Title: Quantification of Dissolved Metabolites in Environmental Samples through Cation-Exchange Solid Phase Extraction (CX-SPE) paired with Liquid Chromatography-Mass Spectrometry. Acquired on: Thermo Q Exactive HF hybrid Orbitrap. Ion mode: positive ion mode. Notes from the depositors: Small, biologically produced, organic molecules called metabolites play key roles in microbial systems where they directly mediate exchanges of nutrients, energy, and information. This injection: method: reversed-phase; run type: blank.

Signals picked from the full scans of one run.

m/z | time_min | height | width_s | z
216.812 | 0.65 | 3.3e5 | 1 | -
332.729 | 0.66 | 2.8e5 | 1 | -
352.923 | 0.66 | 2.7e5 | 2 | -
326.924 | 0.66 | 2.7e5 | 1 | -
378.676 | 0.66 | 2.0e5 | 1 | -
320.718 | 0.66 | 2.0e5 | 2 | -
268.938 | 0.66 | 1.6e5 | 2 | -
382.887 | 0.66 | 1.6e5 | 1 | -
270.934 | 0.66 | 1.5e5 | 2 | -
314.926 | 0.66 | 1.1e5 | 2 | -
198.862 | 0.66 | 3.8e5 | 2 | -
196.865 | 0.66 | 3.6e5 | 2 | -
254.920 | 0.66 | 2.2e5 | 2 | -
258.818 | 0.66 | 1.7e5 | 1 | -
312.879 | 0.66 | 1.5e5 | 2 | -
376.679 | 0.66 | 1.5e5 | 1 | -
92.008 | 0.66 | 1.4e5 | 4 | -
318.720 | 0.66 | 1.4e5 | 1 | -
200.859 | 0.66 | 1.4e5 | 1 | -
416.784 | 0.66 | 1.1e5 | 1 | -
372.834 | 0.66 | 9.6e4 | 1 | -
356.732 | 0.66 | 7.3e4 | 1 | -
242.812 | 0.67 | 3.7e5 | 2 | -
140.904 | 0.67 | 3.1e5 | 2 | -
254.824 | 0.67 | 2.7e5 | 1 | -
240.815 | 0.67 | 2.6e5 | 2 | -
300.771 | 0.67 | 2.4e5 | 2 | -
182.856 | 0.67 | 2.3e5 | 2 | -
358.729 | 0.67 | 2.3e5 | 1 | -
96.922 | 0.67 | 2.3e5 | 2 | -
244.810 | 0.67 | 2.1e5 | 2 | -
302.768 | 0.67 | 2.0e5 | 1 | -
298.773 | 0.67 | 1.6e5 | 1 | -
358.826 | 0.67 | 1.4e5 | 1 | -
360.727 | 0.67 | 1.3e5 | 1 | -
400.839 | 0.67 | 9.3e4 | 2 | -
356.828 | 0.67 | 8.9e4 | 1 | -
426.836 | 0.67 | 8.9e4 | 2 | -
422.626 | 0.67 | 8.6e4 | 1 | -
286.762 | 0.68 | 3.9e5 | 1 | -
